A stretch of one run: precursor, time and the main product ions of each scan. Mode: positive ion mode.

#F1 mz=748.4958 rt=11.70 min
725.4987 (931), 725.7269 (22), 725.8356 (999), 726.1685 (641), 726.5032 (328), 726.8398 (128), 727.1732 (34), 744.5038 (21), 744.8441 (82), 745.1804 (75), 745.5072 (61), 745.8427 (40), 746.5067 (20)

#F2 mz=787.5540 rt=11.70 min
99.0849 (499), 117.0957 (790), 175.1369 (594), 233.1779 (577), 380.2472 (488), 409.2702 (518), 417.2687 (795), 446.2889 (723), 447.2957 (528), 467.3082 (579), 475.3066 (633), 496.3314 (578), 504.3311 (629), 505.3334 (685), 525.3538 (495), 533.3505 (697), 562.3722 (587), 621.4137 (578), 637.4150 (527), 679.4664 (579), 725.8346 (559), 726.1757 (467), 737.5081 (627), 740.1731 (705), 740.5106 (999), 740.8433 (571), 753.4986 (534), 784.5396 (690)

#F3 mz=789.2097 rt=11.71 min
99.0852 (30), 115.0807 (26), 117.0955 (59), 157.1275 (29), 175.1378 (40), 389.2501 (28), 409.2703 (28), 417.2670 (38), 438.2914 (39), 446.2872 (38), 447.2950 (28), 467.3134 (33), 475.3082 (38), 496.3330 (36), 504.3323 (36), 505.3348 (28), 533.3502 (39), 562.3723 (30), 621.4170 (27), 679.4661 (26), 725.4972 (36), 725.8341 (36), 726.1780 (36), 737.5063 (26), 740.1777 (27), 740.5102 (44), 753.4978 (29), 789.2101 (999)

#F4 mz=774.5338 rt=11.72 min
117.0962 (37), 157.1259 (29), 172.1115 (29), 395.2554 (28), 409.2676 (46), 409.7738 (33), 419.2640 (29), 424.2766 (34), 438.2877 (31), 447.2931 (28), 453.2950 (49), 467.3098 (54), 477.3090 (28), 482.3158 (51), 496.3305 (39), 511.3385 (40), 525.3497 (29), 540.3577 (43), 569.3797 (33), 621.4197 (32), 679.4578 (31), 725.5003 (113), 725.8368 (154), 726.1714 (91), 726.5022 (32), 737.5032 (33), 755.1830 (29), 774.5332 (999)

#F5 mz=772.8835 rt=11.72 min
117.0954 (335), 175.1375 (282), 226.9534 (193), 389.2492 (207), 395.2521 (198), 409.2712 (223), 424.2745 (262), 438.2965 (217), 447.2929 (228), 453.2975 (269), 467.3111 (296), 482.3155 (275), 496.3314 (244), 511.3380 (261), 525.3550 (254), 540.3578 (251), 554.3750 (199), 563.3779 (217), 679.4616 (215), 725.5000 (727), 725.8338 (999), 726.1711 (554), 726.5020 (353), 737.4996 (208), 767.5151 (248), 769.5267 (320), 769.8633 (294), 770.1948 (278)

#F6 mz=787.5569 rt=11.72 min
99.0856 (648), 117.0953 (997), 175.1369 (749), 186.1272 (381), 233.1788 (598), 347.2058 (436), 388.2458 (518), 389.2544 (525), 417.2684 (430), 424.2728 (476), 438.2902 (587), 446.2872 (619), 447.2978 (453), 467.3122 (630), 475.3080 (761), 496.3311 (551), 504.3332 (532), 505.3308 (382), 525.3531 (404), 533.3485 (999), 563.3790 (613), 621.4234 (534), 725.5026 (440), 737.5043 (653), 740.1791 (386), 740.5063 (461), 740.8417 (385), 753.4983 (458)

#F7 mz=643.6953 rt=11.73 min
117.0969 (380), 133.0896 (249), 223.8139 (249), 409.2682 (477), 424.2747 (435), 431.2856 (301), 433.2820 (366), 438.2914 (273), 447.2996 (279), 453.3022 (313), 460.8113 (263), 467.3091 (364), 475.3092 (446), 483.3045 (270), 496.3339 (261), 511.3389 (285), 511.8369 (287), 525.3560 (296), 540.3571 (414), 554.3746 (317), 576.3830 (254), 577.3761 (287), 640.4143 (999), 640.9150 (868), 641.4216 (811), 641.6845 (586), 641.9296 (574), 642.1754 (244)

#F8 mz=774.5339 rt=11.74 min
99.0858 (27), 117.0951 (38), 157.1263 (33), 175.1371 (28), 389.2531 (33), 395.2538 (47), 409.2719 (30), 424.2752 (51), 438.2912 (43), 447.2952 (37), 453.2950 (49), 467.3123 (49), 477.3079 (31), 482.3181 (58), 482.8186 (29), 496.3309 (35), 511.3385 (34), 540.3619 (45), 598.3995 (28), 621.4216 (31), 679.4635 (40), 725.5031 (103), 725.8349 (114), 726.1746 (83), 726.4985 (35), 737.5091 (35), 767.5111 (32), 774.5353 (999)

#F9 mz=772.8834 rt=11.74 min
117.0952 (314), 157.1265 (205), 175.1372 (258), 380.2492 (223), 389.2552 (249), 395.2519 (226), 409.2691 (305), 419.2644 (268), 424.2736 (359), 447.2950 (205), 453.2958 (358), 482.3154 (273), 496.3337 (267), 511.3401 (328), 525.3519 (307), 535.3484 (197), 563.3786 (199), 569.3860 (222), 651.4333 (227), 679.4630 (204), 709.4757 (248), 725.5029 (784), 725.8331 (999), 726.1668 (447), 726.5046 (353), 737.5083 (369), 767.5109 (288), 769.8641 (298)

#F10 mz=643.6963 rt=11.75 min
158.9694 (258), 175.1387 (205), 380.2354 (219), 388.2490 (250), 395.2521 (276), 396.2511 (230), 402.2608 (281), 409.2735 (207), 438.2867 (380), 447.2998 (211), 453.3018 (278), 467.3192 (230), 489.3283 (322), 491.3204 (232), 496.8436 (212), 497.3255 (223), 504.3346 (223), 504.8286 (201), 519.3452 (269), 526.3484 (270), 549.3647 (269), 554.3771 (250), 570.3743 (340), 640.4040 (692), 640.9143 (999), 641.4348 (460), 641.6765 (366), 641.9387 (338)

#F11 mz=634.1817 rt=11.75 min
90.9801 (33), 117.0969 (26), 158.9690 (151), 175.1375 (32), 226.9549 (376), 395.2546 (30), 409.2704 (41), 431.2796 (43), 438.2893 (39), 461.2896 (35), 467.3116 (27), 482.3074 (32), 490.3174 (27), 496.3293 (45), 511.3312 (27), 525.3530 (43), 547.3701 (36), 548.3716 (31), 569.8919 (28), 577.3792 (27), 577.8831 (34), 609.4030 (35), 630.6788 (31), 630.9257 (40), 631.1830 (35), 631.4094 (118), 632.4220 (65), 634.1786 (999)

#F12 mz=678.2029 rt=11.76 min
115.0812 (84), 117.0959 (100), 133.0881 (72), 175.1370 (61), 186.1295 (62), 233.1799 (58), 389.2557 (75), 409.2699 (128), 431.2879 (64), 438.2874 (89), 438.7995 (82), 447.2895 (74), 463.2809 (61), 467.3143 (69), 489.3317 (98), 496.3290 (92), 525.3539 (112), 555.3636 (61), 563.3807 (71), 576.4000 (58), 583.4036 (85), 584.3900 (59), 621.4186 (87), 675.4531 (81), 675.9572 (59), 676.4509 (61), 678.2051 (999)

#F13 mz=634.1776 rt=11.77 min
89.0683 (26), 90.9802 (50), 117.0980 (31), 133.0914 (30), 158.9687 (145), 226.9552 (245), 380.2549 (29), 409.2720 (39), 424.2694 (28), 431.2858 (45), 438.2987 (27), 446.2916 (32), 467.3126 (32), 467.8129 (35), 482.3199 (39), 497.3211 (33), 511.3370 (26), 518.3540 (35), 519.3376 (28), 583.3948 (38), 583.8993 (36), 621.4229 (28), 630.6758 (67), 630.9244 (47), 631.1925 (26), 631.4049 (109), 632.4250 (44), 634.1821 (999)

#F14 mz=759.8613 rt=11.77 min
99.0866 (45), 117.0960 (56), 157.1281 (39), 175.1369 (58), 389.2559 (39), 409.2700 (44), 431.2846 (75), 433.2765 (45), 438.2904 (66), 447.2989 (35), 460.3065 (51), 467.3144 (38), 489.3253 (53), 496.3326 (53), 496.8377 (38), 505.3415 (46), 518.3455 (43), 525.3565 (36), 547.3679 (45), 665.4529 (37), 737.4995 (40), 740.1789 (195), 740.5143 (213), 740.8466 (166), 741.1795 (46), 756.4985 (62), 756.9982 (39), 759.8625 (999)

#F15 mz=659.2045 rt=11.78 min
226.9575 (20), 438.2928 (29), 467.3133 (22), 496.3325 (24), 554.3748 (21), 645.1791 (26), 645.4406 (55), 645.6872 (22), 655.9432 (519), 656.1933 (999), 656.4449 (772), 656.6949 (456), 656.9461 (180), 657.1978 (85), 657.4460 (36), 659.2050 (269)

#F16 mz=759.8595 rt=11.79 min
99.0859 (37), 117.0952 (39), 175.1381 (42), 389.2545 (57), 402.2632 (55), 409.2705 (63), 431.2870 (41), 433.2811 (38), 438.2918 (44), 447.2956 (39), 460.3048 (53), 467.3127 (58), 489.3286 (59), 496.3325 (44), 496.8368 (33), 505.3403 (37), 518.3454 (43), 547.3669 (38), 563.3751 (38), 621.4201 (34), 679.4630 (44), 737.5149 (41), 740.1779 (120), 740.5101 (98), 740.8511 (47), 741.1836 (35), 756.4957 (37), 759.8610 (999)

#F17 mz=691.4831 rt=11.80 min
87.0499 (182), 117.0956 (399), 175.1380 (174), 216.9268 (167), 226.9586 (184), 233.1775 (174), 380.2472 (228), 403.2485 (164), 424.2730 (204), 438.2868 (177), 439.2848 (204), 467.3115 (229), 467.8195 (205), 490.3159 (174), 497.3219 (167), 503.3264 (198), 525.3524 (223), 540.3644 (176), 583.4002 (225), 612.4169 (181), 635.4254 (223), 670.9565 (213), 671.4484 (169), 688.9639 (356), 689.2162 (685), 689.4581 (999), 689.7144 (451), 689.9720 (320)

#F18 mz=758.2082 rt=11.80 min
117.0969 (365), 175.1364 (323), 186.1257 (226), 402.2624 (325), 409.2706 (229), 431.2856 (372), 438.2887 (343), 447.3001 (331), 460.3041 (313), 489.3285 (266), 496.3348 (316), 505.3375 (371), 518.3456 (423), 547.3711 (251), 547.8713 (247), 563.3767 (273), 621.4192 (256), 665.4435 (240), 679.4661 (239), 737.5043 (330), 740.1744 (342), 740.5070 (358), 754.5138 (229), 754.8528 (614), 755.1878 (999), 755.5231 (605), 755.8625 (309), 756.5082 (386)

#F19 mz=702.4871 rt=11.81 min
87.0513 (250), 99.0864 (408), 117.0972 (330), 158.9682 (381), 175.1374 (471), 226.9558 (999), 233.1795 (219), 409.2743 (277), 432.2771 (249), 438.2888 (304), 453.2915 (289), 467.3072 (299), 468.3020 (239), 496.3310 (311), 505.3379 (229), 518.3488 (230), 525.8496 (242), 540.3627 (217), 554.3755 (288), 555.3760 (235), 583.3954 (287), 670.4672 (238), 682.2107 (367), 698.9531 (501), 699.4645 (649), 699.9683 (277), 700.4686 (333), 702.4840 (552)

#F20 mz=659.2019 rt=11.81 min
117.0960 (23), 435.2859 (24), 438.2921 (37), 467.3128 (36), 496.3389 (24), 525.3610 (34), 525.8557 (26), 621.4225 (24), 644.9355 (36), 645.1891 (90), 645.4377 (48), 645.6876 (21), 655.9437 (491), 656.1937 (999), 656.4435 (804), 656.6942 (432), 656.9471 (205), 657.1994 (69), 657.4476 (59), 659.2036 (397)

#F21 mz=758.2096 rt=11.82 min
117.0953 (587), 175.1373 (470), 373.2437 (411), 375.2368 (421), 380.2528 (429), 409.2706 (628), 431.2839 (469), 433.2806 (617), 438.2923 (747), 438.7953 (414), 447.2953 (583), 460.3062 (603), 460.8089 (488), 489.3211 (584), 496.3317 (490), 505.3408 (471), 518.3425 (551), 525.3519 (418), 525.8550 (423), 549.3626 (412), 563.3820 (422), 621.4198 (432), 737.5129 (518), 740.1852 (490), 740.5103 (562), 754.8549 (675), 755.1889 (999), 755.5215 (500)

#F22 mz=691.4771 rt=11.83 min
117.0948 (327), 157.1264 (313), 175.1367 (325), 226.9582 (315), 389.2504 (400), 467.3124 (263), 467.8117 (260), 489.3325 (270), 496.3341 (401), 496.8353 (404), 497.3276 (312), 505.3338 (399), 525.3494 (344), 526.3417 (266), 534.3399 (281), 548.3597 (313), 554.3770 (515), 555.3665 (263), 563.3750 (281), 570.3761 (264), 583.3956 (271), 612.4189 (258), 679.4607 (300), 688.4696 (288), 688.9645 (473), 689.2159 (617), 689.4645 (999), 689.7179 (327)

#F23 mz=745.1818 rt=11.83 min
117.0965 (51), 175.1365 (48), 186.1286 (47), 351.2305 (45), 380.2526 (53), 389.2535 (48), 409.2697 (85), 438.2924 (85), 438.7906 (59), 447.2952 (78), 467.3143 (95), 496.3322 (99), 496.8400 (43), 505.3346 (54), 525.3544 (67), 525.8562 (45), 554.3742 (68), 554.8792 (42), 621.4241 (56), 679.4611 (70), 725.5023 (527), 725.8362 (528), 726.1699 (321), 726.5047 (156), 737.5053 (73), 741.5126 (53), 743.5168 (58), 745.1844 (999)

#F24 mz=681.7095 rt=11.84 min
117.0960 (46), 380.2527 (42), 410.2628 (69), 417.2631 (59), 424.2757 (44), 439.2799 (48), 461.2963 (41), 475.3132 (46), 482.3146 (79), 490.3174 (55), 511.3373 (42), 533.3492 (67), 540.3605 (41), 563.3826 (52), 577.3762 (43), 584.3873 (48), 591.8967 (41), 599.3901 (42), 667.2045 (58), 667.4395 (51), 677.9583 (82), 678.2063 (150), 678.4558 (237), 678.7094 (91), 678.9594 (59), 679.4255 (49), 679.4681 (54), 681.7105 (999)

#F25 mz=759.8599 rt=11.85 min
99.0848 (27), 117.0952 (40), 175.1378 (35), 233.1784 (25), 375.2384 (28), 380.2512 (31), 402.2634 (38), 409.2707 (46), 431.2825 (53), 433.2792 (35), 438.2904 (49), 438.7954 (26), 447.2984 (39), 460.3039 (53), 460.8092 (28), 467.3113 (48), 489.3249 (43), 491.3201 (28), 496.3344 (41), 505.3352 (35), 518.3454 (47), 525.3546 (35), 547.3666 (33), 563.3767 (31), 679.4656 (28), 723.4890 (37), 737.5051 (38), 759.8600 (999)

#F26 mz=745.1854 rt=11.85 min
117.0955 (40), 175.1375 (42), 186.1300 (35), 380.2501 (48), 380.7523 (39), 389.2553 (38), 409.2699 (69), 409.7733 (36), 438.2923 (115), 447.2940 (67), 467.3122 (108), 467.8166 (44), 496.3336 (72), 496.8362 (49), 505.3374 (59), 525.3536 (72), 554.3748 (58), 563.3800 (59), 621.4180 (42), 679.4631 (72), 680.4666 (35), 725.5033 (320), 725.8358 (332), 726.1722 (198), 726.5049 (107), 737.5071 (74), 743.5078 (39), 745.1841 (999)

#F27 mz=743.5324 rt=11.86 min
117.0957 (115), 175.1370 (122), 389.2555 (161), 409.2709 (158), 438.2906 (214), 438.7952 (118), 447.2969 (170), 467.3127 (151), 467.8131 (100), 496.3359 (165), 505.3363 (144), 525.3531 (156), 525.8607 (94), 554.3764 (113), 563.3774 (125), 621.4208 (119), 679.4629 (132), 725.4996 (566), 725.8347 (482), 726.1720 (242), 726.5041 (90), 737.5039 (157), 740.1776 (687), 740.2491 (124), 740.5117 (999), 740.8482 (651), 741.1799 (287), 741.5190 (121)

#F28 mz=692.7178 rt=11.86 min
87.0487 (58), 99.0870 (54), 117.0954 (57), 175.1370 (44), 389.2539 (48), 395.2529 (40), 431.2744 (44), 438.2901 (49), 439.2801 (39), 467.3161 (67), 476.3010 (56), 482.3146 (53), 505.3331 (43), 525.3544 (43), 525.8641 (43), 527.3457 (39), 533.3529 (50), 540.3605 (38), 548.3600 (46), 554.3787 (43), 555.3654 (61), 563.3748 (46), 681.4644 (46), 689.2126 (66), 689.4670 (64), 690.4554 (47), 690.8101 (42), 692.7173 (999)

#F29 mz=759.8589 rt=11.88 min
99.0857 (25), 117.0956 (25), 157.1268 (24), 175.1367 (24), 373.2395 (25), 380.2484 (24), 402.2614 (40), 409.2712 (31), 431.2843 (47), 433.2800 (35), 438.2934 (36), 447.2955 (34), 460.3036 (45), 467.3121 (39), 489.3269 (41), 496.3343 (42), 505.3384 (25), 518.3467 (30), 525.3533 (30), 525.8593 (26), 547.3655 (36), 554.3783 (30), 607.4001 (25), 621.4203 (25), 665.4446 (25), 679.4626 (25), 737.5051 (32), 759.8602 (999)

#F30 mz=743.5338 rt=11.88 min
117.0964 (210), 175.1374 (174), 186.1298 (177), 380.2496 (202), 389.2535 (247), 409.2704 (305), 438.2925 (346), 438.7952 (175), 447.2958 (259), 467.3148 (413), 496.3321 (273), 496.8345 (137), 505.3380 (286), 525.3559 (297), 525.8557 (139), 554.3760 (224), 563.3807 (230), 621.4199 (243), 679.4625 (242), 725.5002 (497), 725.8387 (586), 726.1708 (342), 737.5058 (242), 740.1786 (635), 740.2433 (173), 740.5112 (999), 740.8459 (590), 741.1817 (252)

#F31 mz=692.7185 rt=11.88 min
87.0493 (47), 99.0845 (42), 226.9544 (52), 371.2417 (43), 380.2479 (43), 389.2474 (46), 395.2551 (60), 409.2704 (65), 438.2942 (50), 438.7928 (45), 439.2834 (61), 447.2938 (44), 467.3109 (54), 468.3017 (41), 482.3170 (57), 489.3175 (43), 496.3382 (61), 497.3246 (44), 504.3283 (55), 511.3409 (43), 540.3695 (45), 554.3777 (67), 577.3842 (52), 583.3931 (43), 679.4626 (51), 689.4519 (59), 691.1362 (53), 692.7164 (999)

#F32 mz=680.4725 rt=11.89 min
117.0967 (185), 133.0907 (182), 157.1274 (178), 381.2385 (192), 419.2669 (187), 424.2746 (240), 446.2920 (211), 453.2987 (231), 467.8136 (183), 496.3321 (207), 504.8342 (197), 533.3541 (310), 554.3732 (208), 555.3693 (200), 562.3716 (204), 591.4037 (246), 606.4006 (171), 667.4291 (171), 677.2218 (196), 677.4108 (999), 677.7148 (230), 677.9606 (517), 678.2062 (509), 678.4246 (482), 678.4595 (590), 678.7081 (329), 678.9435 (198), 680.4761 (182)

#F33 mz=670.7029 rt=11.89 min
175.1363 (55), 381.2453 (47), 410.2649 (50), 417.2708 (41), 424.2769 (48), 446.2956 (40), 446.7845 (46), 467.3101 (53), 497.8285 (51), 504.3293 (52), 504.8269 (41), 511.3382 (74), 526.3361 (41), 540.3560 (46), 555.3693 (68), 562.3672 (50), 569.3788 (44), 584.3898 (57), 598.3881 (47), 656.1985 (48), 656.4479 (102), 656.6857 (62), 667.2008 (224), 667.4483 (265), 667.7031 (154), 668.1161 (54), 668.4475 (45), 670.7048 (999)

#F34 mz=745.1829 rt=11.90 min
99.0854 (30), 117.0959 (40), 175.1378 (33), 186.1278 (30), 380.2502 (48), 389.2526 (55), 409.2704 (77), 438.2901 (82), 438.7940 (42), 447.2944 (71), 467.3107 (68), 467.8129 (43), 496.3315 (76), 496.8342 (40), 505.3374 (50), 525.3536 (62), 554.3745 (45), 554.8752 (35), 563.3769 (47), 583.3955 (39), 621.4197 (49), 679.4630 (50), 725.5022 (75), 725.8339 (79), 726.1687 (51), 737.5057 (65), 738.5089 (33), 745.1830 (999)

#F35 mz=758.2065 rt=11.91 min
117.0951 (839), 175.1361 (622), 380.2495 (527), 389.2544 (539), 402.2617 (633), 409.2697 (686), 431.2844 (828), 433.2792 (559), 438.2911 (754), 447.2952 (806), 460.3055 (926), 467.3128 (988), 489.3222 (999), 491.3218 (489), 496.3306 (679), 505.3373 (625), 518.3461 (839), 518.8452 (547), 525.3568 (590), 547.3612 (604), 549.3655 (516), 554.3735 (615), 563.3766 (516), 621.4219 (514), 665.4447 (496), 679.4631 (486), 723.4888 (475), 737.5033 (819)

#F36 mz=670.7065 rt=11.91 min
175.1355 (38), 359.2284 (39), 388.2482 (55), 405.2513 (35), 417.2659 (39), 424.2784 (61), 439.2756 (41), 446.2879 (51), 446.7896 (37), 453.2957 (39), 475.3059 (33), 483.3118 (40), 489.3216 (38), 497.3248 (43), 504.3269 (51), 511.3390 (38), 519.3390 (41), 526.3405 (36), 540.3586 (39), 563.3773 (44), 584.3838 (41), 584.8942 (32), 656.4390 (46), 667.2010 (194), 667.4530 (164), 667.7050 (99), 668.4558 (45), 670.7022 (999)

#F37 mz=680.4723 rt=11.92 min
115.0804 (169), 157.1266 (190), 373.2343 (174), 388.2473 (167), 402.2559 (178), 409.2690 (187), 417.2633 (178), 431.2809 (162), 438.2904 (201), 439.2823 (163), 446.2837 (255), 482.3161 (173), 489.3235 (158), 496.3347 (250), 497.3172 (164), 505.3282 (195), 511.3423 (179), 554.3691 (186), 555.3670 (237), 621.4187 (174), 659.9570 (177), 677.4117 (999), 677.9590 (297), 678.2076 (421), 678.4181 (368), 678.4587 (321), 678.7096 (197), 680.4669 (208)

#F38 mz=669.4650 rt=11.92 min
87.0500 (140), 158.9679 (159), 226.9556 (427), 410.2606 (110), 431.2831 (111), 439.2830 (141), 446.2860 (111), 467.3125 (131), 482.3142 (109), 496.3318 (116), 504.3358 (164), 525.3505 (128), 526.3430 (107), 533.3494 (216), 555.3696 (155), 562.8690 (110), 591.3896 (111), 642.4320 (109), 665.9620 (451), 666.2073 (999), 666.4569 (962), 666.7153 (644), 666.9534 (766), 667.2020 (791), 667.4521 (581), 667.7009 (302), 667.7780 (103), 667.9514 (176)

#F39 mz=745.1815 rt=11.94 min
117.0950 (32), 157.1086 (24), 175.1364 (32), 313.2006 (26), 380.2476 (51), 389.2521 (43), 409.2689 (63), 409.7722 (35), 438.2897 (83), 438.7915 (39), 447.2943 (58), 467.3105 (80), 467.8127 (38), 496.3313 (70), 496.8326 (37), 505.3368 (46), 525.3525 (57), 525.8542 (34), 554.3746 (33), 554.8777 (25), 563.3768 (42), 583.3932 (29), 621.4210 (46), 679.4601 (52), 725.8353 (33), 737.5013 (58), 738.5055 (26), 745.1810 (999)

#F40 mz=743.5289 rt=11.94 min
117.0951 (646), 175.1369 (480), 186.1271 (437), 351.2284 (349), 380.2486 (620), 389.2527 (684), 409.2686 (942), 438.2902 (926), 438.7902 (501), 447.2931 (709), 467.3115 (999), 467.8117 (485), 496.3318 (864), 496.8303 (426), 505.3360 (668), 525.3514 (832), 525.8553 (449), 554.3741 (682), 563.3757 (726), 583.3931 (411), 621.4191 (668), 679.4592 (809), 737.5023 (864), 738.5086 (373), 740.1743 (344), 740.2458 (398), 740.5049 (704), 740.8442 (348)

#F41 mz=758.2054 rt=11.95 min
117.0954 (980), 175.1366 (530), 233.1770 (590), 373.2405 (580), 375.2360 (524), 380.2466 (682), 402.2611 (718), 409.2679 (632), 431.2828 (990), 433.2787 (838), 438.2890 (999), 447.2953 (721), 460.3017 (918), 460.8058 (589), 467.3121 (830), 489.3203 (820), 491.3193 (633), 496.3315 (798), 505.3361 (579), 518.3457 (993), 547.3635 (607), 563.3772 (622), 607.4013 (541), 621.4188 (561), 665.4423 (544), 679.4594 (742), 723.4874 (650), 737.5010 (682)

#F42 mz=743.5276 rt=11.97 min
117.0948 (519), 157.1254 (312), 175.1362 (392), 186.1280 (421), 233.1769 (313), 380.2468 (635), 389.2526 (675), 409.2678 (915), 409.7695 (403), 438.2891 (996), 438.7906 (485), 447.2921 (779), 467.3090 (999), 467.8123 (460), 496.3313 (881), 496.8326 (469), 505.3352 (791), 525.3514 (731), 554.3710 (623), 554.8739 (363), 563.3755 (577), 583.3923 (425), 621.4170 (680), 679.4603 (757), 737.5011 (842), 738.5050 (321), 740.2413 (380), 740.4990 (548)

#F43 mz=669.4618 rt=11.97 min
87.0495 (133), 117.0959 (159), 157.1250 (161), 158.9676 (240), 226.9539 (359), 417.2679 (131), 446.2892 (128), 453.2964 (140), 468.2958 (116), 475.2993 (122), 482.3146 (156), 496.3314 (142), 511.3416 (130), 525.3469 (115), 540.3575 (117), 554.3724 (199), 569.3738 (119), 576.3868 (114), 584.3885 (122), 606.4059 (132), 665.9555 (463), 666.2060 (924), 666.4561 (999), 666.7023 (485), 666.9525 (338), 667.2025 (268), 667.4491 (387), 667.6926 (156)

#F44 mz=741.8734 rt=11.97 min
117.0950 (458), 175.1359 (458), 186.1274 (293), 351.2270 (348), 380.2463 (494), 389.2523 (460), 409.2685 (752), 409.7704 (343), 438.2886 (999), 438.7910 (470), 447.2922 (721), 467.3099 (844), 467.8126 (493), 496.3305 (813), 496.8333 (489), 505.3345 (532), 525.3511 (693), 525.8517 (335), 554.3719 (537), 554.8724 (275), 563.3754 (497), 583.3930 (331), 612.4146 (303), 621.4177 (483), 679.4607 (619), 737.5015 (733), 738.5063 (302), 740.2419 (349)

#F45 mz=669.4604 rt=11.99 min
117.0954 (169), 157.1274 (178), 158.9686 (138), 175.1366 (132), 226.9543 (387), 395.2527 (142), 425.2632 (122), 431.2794 (128), 460.3023 (129), 467.3075 (129), 475.3048 (136), 496.3395 (136), 504.3318 (151), 505.3342 (135), 563.3698 (154), 570.3710 (137), 584.3865 (151), 621.4063 (123), 665.9558 (542), 666.2075 (896), 666.4550 (999), 666.7050 (478), 666.7746 (185), 666.9505 (430), 667.2060 (216), 667.4473 (356), 667.6979 (152), 667.7808 (130)

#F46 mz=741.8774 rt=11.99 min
117.0953 (500), 175.1363 (351), 186.1277 (268), 233.1772 (308), 351.2253 (301), 380.2470 (565), 389.2531 (496), 409.2682 (813), 409.7704 (347), 438.2898 (946), 438.7907 (409), 447.2918 (648), 467.3108 (999), 467.8120 (477), 496.3303 (889), 496.8324 (398), 505.3358 (552), 525.3520 (720), 525.8525 (402), 554.3710 (536), 554.8745 (260), 563.3751 (489), 583.3916 (387), 621.4177 (547), 679.4584 (651), 737.5022 (749), 738.5062 (305), 740.2460 (271)

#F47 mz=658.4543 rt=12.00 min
177.1175 (240), 226.9527 (181), 388.7485 (187), 409.2697 (160), 424.2766 (250), 446.2813 (229), 447.2914 (155), 453.2894 (262), 463.2879 (155), 467.3122 (208), 496.3277 (190), 496.8267 (194), 504.3242 (161), 511.3380 (183), 518.3480 (153), 526.3514 (184), 533.3463 (233), 547.3591 (153), 555.3690 (170), 562.3757 (209), 569.3762 (211), 569.8826 (154), 655.4382 (153), 655.9377 (535), 656.1886 (999), 656.4399 (883), 656.6848 (400), 656.9448 (282)

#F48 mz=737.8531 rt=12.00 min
99.0844 (291), 117.0947 (793), 157.1261 (357), 175.1358 (604), 186.1274 (423), 233.1779 (399), 313.2005 (294), 351.2285 (381), 380.2497 (482), 389.2505 (770), 409.2688 (763), 409.7704 (305), 438.2884 (976), 438.7908 (307), 447.2929 (999), 467.3098 (785), 467.8120 (359), 496.3312 (767), 496.8339 (317), 505.3346 (790), 525.3518 (680), 525.8537 (275), 554.3707 (585), 563.3761 (777), 583.3947 (332), 612.4133 (304), 621.4175 (757), 679.4600 (698)

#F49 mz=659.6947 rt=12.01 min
117.0969 (32), 389.2554 (29), 395.2584 (43), 409.2758 (38), 419.2649 (32), 424.2776 (51), 425.2693 (34), 438.2940 (46), 453.2972 (35), 460.2985 (42), 467.3085 (30), 468.3077 (37), 482.3111 (35), 511.3364 (33), 525.3508 (55), 540.3657 (46), 554.3739 (36), 562.3709 (28), 569.8835 (31), 583.3914 (30), 591.8929 (28), 627.4324 (32), 651.4319 (32), 656.1887 (62), 656.4456 (107), 656.6936 (53), 656.9424 (33), 659.6955 (999)

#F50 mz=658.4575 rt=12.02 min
117.0968 (288), 175.1365 (342), 380.2426 (243), 388.2467 (280), 389.2360 (244), 417.2690 (370), 447.2920 (342), 453.2951 (325), 460.2996 (312), 467.3139 (236), 468.3009 (252), 482.8184 (284), 496.3336 (373), 496.8337 (253), 504.3269 (240), 511.3349 (349), 525.3517 (410), 525.8458 (270), 540.3549 (354), 555.3663 (288), 562.3698 (370), 569.3780 (282), 583.4006 (260), 612.4201 (287), 655.9417 (524), 656.1967 (999), 656.4418 (974), 656.6979 (531)

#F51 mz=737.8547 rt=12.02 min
99.0849 (371), 115.0803 (355), 117.0955 (869), 157.1266 (336), 175.1371 (705), 186.1276 (331), 233.1790 (380), 313.2014 (351), 351.2277 (370), 371.2420 (315), 380.2494 (639), 389.2533 (523), 409.2703 (893), 409.7745 (293), 438.2905 (979), 447.2928 (875), 467.3117 (999), 467.8136 (300), 496.3316 (913), 496.8362 (373), 505.3370 (832), 525.3535 (713), 554.3742 (490), 563.3768 (768), 583.3926 (395), 612.4134 (353), 621.4189 (795), 679.4600 (847)

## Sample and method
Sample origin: Mus musculus
MS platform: impact
Study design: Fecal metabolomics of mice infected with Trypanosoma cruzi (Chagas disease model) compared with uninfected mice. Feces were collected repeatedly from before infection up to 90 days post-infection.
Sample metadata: time: day 64 post-infection; material: feces; latitude and longitude as deposited: 32.84 N, 117.26 W; infection phase: post; treatment: Trypanosoma cruzi infection (CL+Luc); method: LC-MS C18 positive ESI, maXis Impact; health: Chagas disease (infected); extract: 50% methanol
